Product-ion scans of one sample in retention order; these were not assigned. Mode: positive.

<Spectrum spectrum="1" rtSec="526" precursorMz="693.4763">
<mzs>693.476</mzs>
<intensities>100</intensities>
</Spectrum>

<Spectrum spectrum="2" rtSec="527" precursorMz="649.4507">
<mzs>649.450</mzs>
<intensities>100</intensities>
</Spectrum>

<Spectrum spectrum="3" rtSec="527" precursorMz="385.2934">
<mzs>385.293 324.326 325.328</mzs>
<intensities>100 11 3</intensities>
</Spectrum>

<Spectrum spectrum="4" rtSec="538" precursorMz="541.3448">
<mzs>541.345 133.086 177.112</mzs>
<intensities>100 5 5</intensities>
</Spectrum>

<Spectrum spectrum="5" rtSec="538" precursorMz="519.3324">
<mzs>519.331 517.371 385.175 516.317 377.212 333.191 177.109 421.240 144.075 289.169 188.103 419.225</mzs>
<intensities>100 98 6 5 4 4 3 3 3 3 3 2</intensities>
</Spectrum>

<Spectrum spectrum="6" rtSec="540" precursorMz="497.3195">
<mzs>497.318 377.219 289.164 144.080 333.188 177.107 166.092 133.087 494.315</mzs>
<intensities>100 6 6 5 5 5 3 3 3</intensities>
</Spectrum>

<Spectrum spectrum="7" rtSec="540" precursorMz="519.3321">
<mzs>517.371 519.332 333.191</mzs>
<intensities>100 88 8</intensities>
</Spectrum>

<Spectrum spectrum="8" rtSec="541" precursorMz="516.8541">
<mzs>333.186 133.084</mzs>
<intensities>100 97</intensities>
</Spectrum>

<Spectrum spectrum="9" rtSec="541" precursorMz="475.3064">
<mzs>475.306 473.343 144.077 177.110 472.295 377.218 166.092 473.802</mzs>
<intensities>100 55 7 5 5 3 2 2</intensities>
</Spectrum>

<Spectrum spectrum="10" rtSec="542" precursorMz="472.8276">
<mzs>144.075 177.115 375.198 133.086 333.187 450.275 289.166</mzs>
<intensities>100 85 62 61 53 49 45</intensities>
</Spectrum>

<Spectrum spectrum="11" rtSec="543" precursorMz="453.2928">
<mzs>453.292 133.086 333.192 189.044 450.783 450.282 385.178 428.268</mzs>
<intensities>100 7 5 5 4 4 3 3</intensities>
</Spectrum>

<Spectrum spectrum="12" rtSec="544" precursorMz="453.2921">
<mzs>453.291 450.283 428.770</mzs>
<intensities>100 10 8</intensities>
</Spectrum>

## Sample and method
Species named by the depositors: Homo sapiens
MS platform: maXis
Health: no asthma
Material: child mattress dust
Project: Mattress Dust
